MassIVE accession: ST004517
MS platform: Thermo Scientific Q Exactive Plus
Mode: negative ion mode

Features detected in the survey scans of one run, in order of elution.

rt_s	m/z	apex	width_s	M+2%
421	605.3027	4.0e5	3	6
421	251.0563	1.1e5	3	-
421	792.2683	1.1e5	3	17
421	147.0452	1.0e5	4	-
421	622.2927	9.9e4	7	-
422	303.0511	2.0e5	4	-
422	225.0770	1.4e5	3	-
423	89.0245	9.3e5	2	-
423	119.0502	7.0e5	7	-
423	447.2613	2.0e5	3	-
424	325.8972	9.1e4	6	-
425	299.1136	3.1e5	3	-
425	91.0037	1.9e5	355	-
425	261.1344	8.1e4	3	-
426	353.1006	8.9e5	3	2
426	146.9660	8.6e5	11	-
426	116.9285	4.9e5	102	-
426	310.9860	2.2e5	6	26
426	209.0820	1.9e5	3	-
426	431.0432	1.6e5	3	21
426	476.0409	1.4e5	4	-
426	106.0423	1.2e5	3	-
426	327.9887	1.2e5	5	-
426	187.0376	1.1e5	5	-
426	250.0334	1.1e5	7	-
426	84.0090	1.0e5	5	-
426	318.9937	9.7e4	5	-
426	183.0663	9.4e4	4	-
426	596.0987	8.1e4	2	-
426	448.0331	8.1e4	3	27
426	688.3231	7.9e4	46	-
426	351.9889	7.8e4	4	-
426	551.1007	7.8e4	2	40
426	233.0431	9.2e5	6	-
426	112.9856	8.7e5	11	-
426	355.9836	2.2e5	5	-
426	327.8942	8.1e4	5	-
426	197.0931	3.7e5	4	-
428	311.1402	1.4e5	3	-
428	145.0870	1.1e5	5	-
429	146.9660	6.0e5	6	-
429	206.0823	1.5e5	4	-
429	573.2762	9.3e4	7	-
429	203.1290	1.0e5	4	-
431	233.0933	2.1e5	3	-
432	89.0244	9.5e5	12	-
432	426.1884	8.7e4	3	-
433	431.2222	6.8e5	3	3
433	635.3495	5.8e5	3	8
433	652.3397	2.4e5	3	8
433	288.1277	1.2e5	3	-
433	197.8081	1.2e5	4	-
433	387.2324	9.2e4	3	-
434	256.1194	1.4e5	4	-
435	253.0721	4.2e5	4	-
435	649.3291	4.1e5	4	8
435	389.1245	2.2e5	4	-
435	164.0355	1.6e5	4	-
435	666.3192	9.4e4	6	-
435	468.2465	3.8e5	3	4
435	218.0859	2.0e5	4	4
437	112.9856	8.0e5	9	-
437	235.1090	1.3e5	3	-
437	223.0977	2.7e5	4	-
438	146.9660	5.2e5	6	-
438	198.1137	2.5e5	4	-
438	245.0933	1.2e5	3	-
439	223.0614	2.4e5	3	-
439	246.0751	1.5e5	9	-
439	427.2338	1.4e5	3	-
439	305.1509	7.0e5	3	1
439	171.0664	1.6e5	4	-
440	244.1192	1.4e5	3	-
440	603.3234	9.6e5	3	6
441	299.1138	8.9e4	3	-
442	217.1083	4.9e5	3	-
443	389.1516	1.1e5	12	-
444	316.1668	1.6e5	3	-
444	186.1138	1.5e5	4	-
444	331.1401	9.1e4	3	-
445	679.3758	8.9e5	4	8
445	146.9660	5.3e5	4	-
445	116.9286	3.8e5	12	-
445	696.3661	2.5e5	3	7
445	617.3025	8.1e4	10	-
447	693.3551	4.6e5	5	8
447	710.3452	7.6e4	6	-
447	303.0512	9.8e4	3	-
448	223.0977	2.1e5	3	-
448	540.3041	1.1e5	3	-
448	89.0245	9.2e5	2	-
448	262.0701	2.2e5	10	-
449	204.0667	7.7e5	4	-
449	146.9660	5.3e5	5	-
449	163.0401	3.9e5	3	-
451	313.0754	8.8e4	4	-
452	233.0856	9.1e4	4	-
452	245.0934	1.3e5	4	-
452	317.1398	8.4e4	3	-
453	647.3496	8.3e5	3	7
453	317.1145	2.9e5	3	-
453	267.0513	1.6e5	3	-
453	333.1314	8.5e4	3	10
454	305.1509	1.0e6	4	2
454	235.1090	1.1e5	3	-
455	89.0245	9.5e5	17	-
455	146.9660	5.3e5	7	-
456	317.1508	1.2e5	3	-
456	740.3922	2.3e5	3	9
456	296.6172	2.2e5	6	-
456	197.8081	1.5e5	6	-
456	195.8110	1.1e5	6	-
456	390.1598	1.1e5	4	-
457	173.0820	1.0e5	4	-
458	737.3816	3.9e5	6	10
459	186.1138	3.7e5	4	-
459	526.2411	2.3e5	3	-
459	389.1517	7.1e5	4	-
459	208.0981	1.1e5	72	-
460	447.2066	2.2e5	3	-
460	146.9661	5.2e5	3	-
460	599.3417	1.1e5	3	-
460	383.1284	8.0e4	3	-
461	427.2339	3.4e5	3	4
461	376.1881	1.0e5	3	-
461	444.2240	9.0e4	3	-
461	289.1659	7.7e4	3	-
462	297.0981	4.7e5	3	-
462	490.2773	9.2e4	3	-
463	455.1687	1.7e5	4	-
464	691.3759	6.7e5	3	8
464	513.3072	8.9e4	3	-
465	335.1615	9.6e5	3	2
465	303.1353	1.5e5	4	-
465	259.1454	1.5e5	3	-
465	229.1083	8.0e4	3	-
465	385.0931	8.1e4	3	-
466	112.9856	9.2e5	32	-
466	530.2796	1.6e5	3	-
466	197.8082	1.4e5	6	-
466	195.8110	1.1e5	5	-
467	784.4415	2.5e5	3	11
467	160.0405	1.0e5	4	-
467	514.2846	1.6e5	3	-
469	319.1301	5.5e5	7	2
469	781.4304	3.8e5	6	10
469	455.1688	1.5e5	4	-
469	287.6120	1.6e5	7	-
469	383.1284	9.2e4	3	-
470	146.9660	5.1e5	8	-
470	310.1299	3.1e5	4	-
470	376.1882	9.2e4	3	-
471	427.1246	1.4e5	3	-
471	343.1400	2.7e5	4	-
472	503.2800	2.3e5	3	-
472	146.9660	5.2e5	6	-
472	426.1705	8.6e4	4	-
473	530.2797	2.2e5	4	-
474	198.1138	3.2e5	4	-
474	445.1904	1.6e5	4	-
474	446.1936	1.2e5	6	-
475	735.4023	5.8e5	3	8
475	289.1659	2.2e5	3	-
475	209.0457	1.9e5	3	-
475	307.1666	1.1e5	4	-
475	447.2066	1.4e5	3	-
475	231.1239	1.1e5	3	-
476	195.8110	9.4e4	4	-
476	567.3149	2.5e5	3	5
477	305.1508	3.4e5	3	-
477	197.1184	2.2e5	3	-
477	828.4687	2.1e5	3	12
477	263.0902	9.7e4	3	-
477	370.1330	9.5e4	3	-
477	304.1039	8.6e4	3	-
477	90.1641	7.7e4	3	-
477	116.9286	4.1e5	37	-
477	279.0909	2.2e5	3	5
478	447.1775	2.1e5	23	-
478	440.1319	1.3e5	3	8
478	89.0244	1.0e6	3	-
478	146.9659	5.2e5	2	-
478	157.0870	3.5e5	2	-
478	310.1298	3.4e5	5	-
478	287.1502	1.5e5	5	-
479	173.0820	3.7e5	3	-
479	825.4579	3.4e5	6	12
479	146.9661	5.5e5	6	-
479	317.1144	1.5e5	8	-
481	346.1443	1.0e5	3	-
481	269.1034	1.3e5	4	-
481	426.1707	8.6e4	3	-
481	530.2798	1.2e5	4	-
481	524.3458	8.1e4	4	-
483	89.0245	9.1e5	5	-
483	237.0623	6.1e5	3	6
483	361.9273	1.1e5	4	68
483	229.1448	2.0e5	3	-
483	197.0822	1.8e5	4	-
483	415.1362	1.6e5	4	-
484	341.1244	4.7e5	3	-
484	401.0881	1.7e5	3	-
484	167.0715	5.0e5	4	-
484	387.1301	1.3e5	3	-
485	779.4514	4.5e5	3	10
485	425.2186	1.1e5	3	-
485	442.2086	8.3e4	3	-
485	265.1197	8.0e4	3	-
486	872.5221	1.9e5	3	12
486	544.2592	8.9e4	3	-
487	145.0872	3.3e5	4	-
487	445.1906	2.7e5	4	-
487	354.2401	8.7e4	4	-
488	359.1252	1.6e5	3	-
488	225.0748	1.2e5	4	-
488	869.5111	3.0e5	6	12
488	469.2809	7.9e4	3	-
489	440.1322	1.2e5	4	-
490	295.6094	5.3e5	5	-
490	319.1303	4.4e5	4	2
490	475.2201	1.5e5	11	-
490	433.2380	1.2e5	4	-
490	275.1406	1.1e5	4	-
490	146.9661	5.8e5	6	-
490	519.3332	8.9e4	3	-
491	457.2096	3.5e5	9	4
491	491.2038	7.6e4	13	-
493	116.9286	3.8e5	5	-
494	823.4788	3.9e5	3	12
494	296.6173	3.8e5	5	-
494	209.0797	1.0e5	4	-
494	112.9856	9.7e5	29	-
494	252.5729	4.9e5	9	-
494	340.2131	1.0e5	4	-
494	512.2691	8.2e4	3	-
495	220.0981	1.8e5	3	-
495	197.8082	1.7e5	4	-
495	916.5506	1.5e5	3	14
495	195.8111	1.3e5	4	-
495	199.8052	7.9e4	4	-
495	487.2373	1.8e5	3	-
495	365.2082	1.7e5	3	-
495	455.2512	8.0e4	3	-
496	303.1352	6.2e5	5	2
496	116.9286	3.8e5	11	-
496	259.1454	2.1e5	4	-
497	461.1853	5.1e5	3	-
497	477.2642	1.9e5	3	-
497	230.0891	8.9e4	2	-
497	913.5395	2.7e5	6	14
497	379.1877	2.3e5	3	-
498	529.3385	2.3e5	7	-
498	273.1710	1.5e5	4	-
498	231.1604	9.6e4	3	-
499	146.9660	6.1e5	7	-
499	431.2110	2.4e5	3	-
499	239.1291	1.5e5	4	-
499	355.1038	2.0e5	4	-
499	503.2800	1.8e5	3	-
499	238.0778	1.4e5	21	-
500	245.1396	7.7e5	3	-
500	203.1291	2.9e5	4	-
500	473.2771	1.1e5	5	-
501	385.1506	4.4e5	3	3
502	283.1189	1.5e5	3	-
502	867.5313	3.3e5	3	11
503	112.9856	9.8e5	2	-
503	484.1286	1.4e5	3	-
503	960.5611	1.4e5	4	13
503	431.1561	2.2e5	4	-
503	197.8082	1.6e5	4	-
503	195.8111	1.2e5	4	-
503	400.1437	1.0e5	4	-
505	957.5506	2.7e5	7	15
506	146.9661	6.7e5	5	-
506	354.1022	1.7e5	3	-
506	343.2130	9.9e4	6	-
506	417.1594	4.1e5	4	-
506	116.9286	3.9e5	8	-
506	243.1241	2.7e5	5	-
506	545.2590	7.7e4	3	-
507	486.2537	4.7e5	3	-
507	287.0566	1.7e5	4	-
507	445.1360	8.5e4	4	-
507	501.2647	4.5e5	3	-
507	137.0246	1.4e5	5	-
507	135.0453	1.1e5	13	-
507	431.2115	8.9e4	4	-
508	146.9661	7.7e5	4	-
509	535.3760	2.3e5	3	7
509	174.0563	1.2e5	4	-
510	273.1712	1.0e5	7	-
510	558.3302	8.2e4	4	-
510	911.5605	3.0e5	3	15
510	1004.5895	1.2e5	3	14
510	545.2003	8.1e4	3	-
510	274.6044	7.8e4	14	-
511	197.8082	1.4e5	4	-
511	384.1491	1.2e5	3	-
511	195.8111	1.2e5	4	-
511	199.8053	7.9e4	4	-
512	414.1233	2.9e5	3	-
512	288.6201	1.7e5	6	-
512	239.0930	9.1e4	4	-
512	375.1454	8.6e4	3	-
513	253.0651	9.6e4	14	-
513	373.1297	8.3e4	3	-
513	461.1855	7.9e4	4	-
514	1001.5783	2.2e5	6	18
514	445.1905	5.7e5	3	-
514	293.1035	8.1e4	4	-
515	89.0246	8.0e5	2	-
515	530.2798	5.1e5	3	3
515	255.0877	1.5e5	3	-
515	513.3074	8.2e4	6	-
516	480.2970	9.6e4	4	-
516	429.1769	3.7e5	3	4
516	563.3817	2.4e5	3	6
516	466.2349	2.0e5	3	-
516	399.1299	1.7e5	4	-
517	365.1686	9.3e4	3	-
517	332.1408	7.7e4	4	-
518	146.9661	5.9e5	6	-
518	443.1747	3.6e5	4	-
518	955.5708	2.5e5	4	14
518	1048.6170	1.1e5	3	15
518	387.1088	8.4e4	3	-
519	475.1824	3.8e5	3	6
519	387.1848	1.1e5	4	-
520	255.1143	2.6e5	4	-
521	729.3281	3.3e5	4	10
521	1045.6062	2.0e5	7	17
521	197.0822	2.0e5	4	-
521	605.2987	1.2e5	4	-
521	153.0923	9.1e4	4	-
521	347.1617	8.2e4	4	-
522	413.2006	4.5e5	3	4
522	271.1919	1.4e5	3	-
522	266.6068	9.8e4	10	-
522	146.9660	6.0e5	7	-
522	489.1617	9.6e4	3	-
523	397.2234	1.1e5	3	-
523	199.0978	6.6e5	5	-
523	288.1276	1.1e5	6	-
525	466.2348	3.6e5	4	5
525	385.1385	1.2e5	4	-
525	1092.6241	8.5e4	4	-
525	402.1673	7.8e4	3	-
525	155.1079	7.6e4	4	-
525	380.1465	5.5e5	3	-
525	480.2968	2.5e5	3	-
525	999.5987	2.3e5	3	13
526	301.1560	2.2e5	5	-
526	429.1953	1.1e5	4	-
527	319.1664	8.9e5	5	2
527	257.1662	5.8e5	5	-
527	365.1719	5.4e5	5	4
527	289.1560	1.2e5	5	-
527	382.1622	1.2e5	5	-
527	466.2923	7.8e4	4	-
528	459.1697	8.9e5	3	3
528	229.0813	3.0e5	3	-
528	445.1907	1.3e5	4	-
528	297.6151	1.2e5	8	-
529	473.2031	3.7e5	4	-
529	594.2415	1.9e5	7	9
530	214.8803	2.8e5	149	-
530	331.1302	2.7e5	3	-
530	443.1565	1.7e5	3	-
530	241.8992	1.5e5	160	-
530	255.1141	1.2e5	3	-
530	582.2720	1.0e5	3	-
530	469.2809	9.7e4	3	-
530	216.8771	8.3e4	147	-
531	257.1298	9.6e5	3	1
531	1089.6130	1.7e5	6	23
531	301.1195	1.0e5	3	-
531	637.2882	8.1e4	20	-
531	765.3577	1.3e5	6	13
532	1119.6604	8.9e5	3	20
532	443.1745	6.8e5	3	3
532	384.2505	1.1e5	3	-
532	519.2085	5.4e5	3	6
532	1043.6266	1.8e5	4	18
532	389.1245	9.0e4	4	-
533	319.1303	8.6e4	5	-
533	315.1356	1.2e5	6	-
533	200.1295	1.0e5	4	-
534	359.1715	2.0e5	5	-
535	1133.6404	1.4e5	6	-
535	409.2599	8.8e4	3	-
535	146.9661	5.9e5	4	-
536	243.1240	7.9e5	4	-
536	457.2096	2.1e5	4	-
536	533.1879	8.8e4	4	-
536	257.1662	6.2e5	4	-
536	365.1719	5.2e5	5	-
536	301.1560	2.5e5	4	-
536	382.1621	1.5e5	4	-
536	239.0857	1.3e5	26	-
